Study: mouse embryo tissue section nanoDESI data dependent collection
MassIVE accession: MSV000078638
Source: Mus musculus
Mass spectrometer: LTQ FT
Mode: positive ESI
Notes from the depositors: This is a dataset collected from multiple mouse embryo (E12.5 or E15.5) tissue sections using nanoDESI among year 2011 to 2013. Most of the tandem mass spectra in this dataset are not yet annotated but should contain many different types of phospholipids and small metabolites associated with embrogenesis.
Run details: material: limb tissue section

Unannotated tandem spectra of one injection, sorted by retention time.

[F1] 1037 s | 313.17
129.0235, 10 | 149.1191, 28 | 168.9923, 7 | 170.0737, 5 | 183.0514, 36 | 194.9293, 8 | 205.0238, 100 | 211.0258, 6 | 239.1271, 8 | 243.2612, 6 | 253.0134, 2 | 254.2555, 3 | 257.1647, 31 | 266.8277, 4 | 271.2337, 9 | 278.2029, 5 | 281.2583, 48 | 293.9378, 19 | 294.7832, 13

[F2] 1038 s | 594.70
238.8471, 6 | 294.0935, 2 | 295.2396, 5 | 296.3040, 6 | 297.1003, 3 | 322.3504, 11 | 335.2574, 4 | 355.1711, 27 | 356.2256, 100 | 381.1884, 9 | 395.2461, 9 | 409.1859, 7 | 419.1424, 11 | 422.3240, 3 | 449.4579, 4 | 451.7226, 8 | 465.2802, 5 | 469.4501, 5 | 519.3105, 7 | 532.2300, 18 | 534.3378, 11 | 549.3348, 7 | 561.4458, 6 | 566.5029, 7 | 567.6811, 20 | 576.2081, 6 | 577.3739, 18

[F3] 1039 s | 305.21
123.0045, 7 | 132.9370, 14 | 153.0955, 24 | 248.9159, 5 | 268.2188, 14 | 269.8038, 18 | 277.0377, 35 | 287.1813, 100 | 287.9431, 68

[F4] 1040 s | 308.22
116.9653, 7 | 118.0312, 11 | 137.1548, 20 | 139.0277, 3 | 148.9895, 12 | 154.0709, 3 | 163.1925, 24 | 168.9598, 6 | 176.9865, 4 | 191.0840, 30 | 192.1186, 8 | 196.0836, 10 | 209.0888, 14 | 211.1920, 4 | 215.0055, 5 | 234.2359, 9 | 239.1613, 3 | 246.7932, 11 | 252.2737, 4 | 262.2122, 100 | 264.1019, 12 | 265.1944, 2 | 277.2433, 3 | 279.1599, 5 | 280.2450, 62 | 280.9887, 6 | 291.0754, 47 | 292.9866, 3

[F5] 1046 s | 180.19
57.0563, 3 | 58.9408, 10 | 80.9974, 10 | 94.9566, 3 | 96.9246, 8 | 97.9576, 7 | 99.0893, 4 | 104.9951, 44 | 106.0709, 3 | 107.1048, 5 | 109.0093, 9 | 111.1329, 5 | 117.1432, 5 | 118.9467, 27 | 121.0672, 39 | 121.9359, 4 | 122.9540, 22 | 124.0439, 3 | 125.0668, 3 | 132.9529, 5 | 134.0894, 4 | 135.1544, 21 | 139.1202, 8 | 151.9648, 3 | 153.1544, 5 | 161.1847, 100 | 162.1175, 27 | 163.0556, 88

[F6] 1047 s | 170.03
82.9536, 8 | 108.9753, 3 | 111.0248, 6 | 112.9345, 10 | 124.0966, 2 | 126.0524, 4 | 126.9543, 8 | 138.1089, 8 | 140.1365, 3 | 151.0960, 40 | 151.9819, 100 | 153.0085, 18

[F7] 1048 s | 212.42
76.9385, 40 | 81.9777, 62 | 113.0731, 5 | 120.0311, 19 | 135.9186, 10 | 138.9571, 5 | 146.0943, 51 | 148.9504, 22 | 153.0245, 29 | 154.0415, 9 | 168.0684, 100 | 175.7909, 43 | 183.1801, 7 | 194.1170, 45

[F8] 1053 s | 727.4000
305.3392, 7 | 373.3962, 8 | 430.1891, 13 | 509.3715, 8 | 543.5055, 7 | 544.5041, 8 | 545.4732, 23 | 555.3857, 7 | 563.2806, 7 | 602.6745, 25 | 603.5494, 46 | 604.4915, 15 | 607.2235, 9 | 609.4135, 8 | 623.3981, 24 | 624.3983, 12 | 641.4042, 7 | 653.2780, 38 | 654.2628, 25 | 655.3479, 15 | 656.3360, 8 | 667.4889, 49 | 668.5034, 58 | 669.4067, 92 | 699.1797, 100 | 700.3794, 54 | 709.5481, 9 | 710.5051, 9

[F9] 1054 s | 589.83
305.1891, 39 | 306.2247, 25 | 307.2757, 100 | 321.0078, 53 | 417.4539, 13 | 459.3624, 12 | 461.2708, 11 | 465.4053, 16 | 471.2566, 14 | 476.9551, 13 | 485.2753, 14 | 501.3940, 16 | 515.1620, 20 | 516.2603, 24 | 518.4237, 16 | 529.2672, 58 | 530.2056, 47 | 531.3350, 28 | 542.6217, 11 | 543.4066, 46 | 544.3639, 19 | 545.3258, 13 | 559.3199, 10 | 561.2249, 26 | 562.3123, 31 | 570.6189, 39 | 571.5374, 48 | 572.4374, 14

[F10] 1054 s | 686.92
305.2476, 9 | 402.4789, 6 | 403.3448, 20 | 404.3325, 8 | 405.3150, 15 | 430.1532, 11 | 437.3454, 15 | 446.0906, 6 | 503.4072, 17 | 560.3064, 7 | 561.4111, 18 | 562.3967, 13 | 563.5151, 8 | 597.5093, 5 | 626.2300, 16 | 627.3551, 100 | 628.3301, 33 | 629.3865, 6 | 639.3116, 7 | 640.2776, 7 | 641.3878, 13 | 655.4145, 6 | 656.5209, 7 | 657.4082, 10 | 658.4358, 8 | 667.3053, 8 | 668.3237, 6 | 669.3181, 13

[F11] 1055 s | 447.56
148.0333, 8 | 217.0782, 6 | 277.2670, 10 | 291.3607, 8 | 292.1443, 9 | 297.2262, 8 | 305.1821, 40 | 323.1784, 9 | 342.2177, 13 | 351.0328, 9 | 356.3155, 7 | 365.1365, 7 | 375.2832, 16 | 386.2635, 9 | 387.2113, 30 | 388.2198, 12 | 389.4122, 58 | 390.3331, 6 | 400.2587, 18 | 401.2762, 21 | 402.1433, 9 | 403.2585, 13 | 418.1102, 100 | 419.1204, 100 | 420.3531, 32 | 428.3762, 26 | 429.3420, 17 | 430.3882, 26

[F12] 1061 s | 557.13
305.2577, 4 | 306.2883, 3 | 320.2658, 2 | 366.8415, 4 | 387.2849, 10 | 431.2340, 4 | 433.3073, 2 | 451.1590, 4 | 452.1869, 13 | 453.2570, 2 | 466.2072, 4 | 483.1226, 2 | 484.2182, 9 | 500.2809, 3 | 512.3307, 5 | 527.4045, 26 | 528.2988, 100 | 529.2284, 21 | 530.3761, 19 | 539.2499, 2 | 539.9289, 2
